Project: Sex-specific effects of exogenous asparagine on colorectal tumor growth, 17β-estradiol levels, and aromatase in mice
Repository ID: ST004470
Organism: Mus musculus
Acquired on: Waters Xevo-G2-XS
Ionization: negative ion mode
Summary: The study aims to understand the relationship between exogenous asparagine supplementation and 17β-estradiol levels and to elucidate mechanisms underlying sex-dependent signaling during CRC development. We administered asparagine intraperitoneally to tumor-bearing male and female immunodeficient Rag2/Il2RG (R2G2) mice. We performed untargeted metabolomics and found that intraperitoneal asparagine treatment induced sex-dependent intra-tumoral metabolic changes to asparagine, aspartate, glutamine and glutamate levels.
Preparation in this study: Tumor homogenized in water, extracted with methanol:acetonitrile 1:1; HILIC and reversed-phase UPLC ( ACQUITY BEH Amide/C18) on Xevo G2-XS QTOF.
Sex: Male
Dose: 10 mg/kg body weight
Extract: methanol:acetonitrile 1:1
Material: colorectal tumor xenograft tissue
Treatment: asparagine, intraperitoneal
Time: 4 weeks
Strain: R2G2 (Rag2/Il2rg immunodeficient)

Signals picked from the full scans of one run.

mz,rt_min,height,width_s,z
434.103,2.51,2.4e3,3,-
189.002,2.51,2.2e3,5,-
956.561,2.51,2.2e3,3,-
265.147,2.51,2.0e3,4,-
147.028,2.51,1.9e3,9,-
378.116,2.51,1.8e3,3,-
497.287,2.51,1.7e3,9,-
955.545,2.51,1.6e3,3,-
387.066,2.51,1.4e3,3,-
1034.603,2.51,1.3e3,5,-
1056.684,2.51,1.3e3,2,-
531.086,2.51,1.2e3,2,-
1006.578,2.51,1.2e3,4,-
847.021,2.51,1.1e3,4,1
941.543,2.51,1.0e3,3,-
846.011,2.51,1.0e3,3,-
769.150,2.52,4.0e3,2,1
432.161,2.52,2.5e3,3,-
182.044,2.52,2.5e3,5,-
1018.623,2.52,2.4e3,4,1
1013.621,2.52,2.3e3,2,-
775.159,2.52,1.9e3,3,-
493.138,2.52,1.8e3,2,-
124.039,2.52,1.8e3,5,-
87.008,2.52,1.7e3,4,-
1019.618,2.52,1.6e3,4,-
367.043,2.52,1.3e3,6,-
132.028,2.52,1.3e3,5,-
436.044,2.52,1.2e3,2,-
954.533,2.52,1.0e3,3,-
82.028,2.52,9.7e2,4,-
371.060,2.52,9.3e2,2,-
140.033,2.53,7.1e3,5,-
129.018,2.53,3.4e3,19,-
303.081,2.53,3.2e3,4,-
246.069,2.53,2.3e3,2,-
435.088,2.53,1.6e3,5,-
969.055,2.53,1.4e3,3,1
834.615,2.53,1.3e3,3,-
1090.587,2.53,1.1e3,3,2
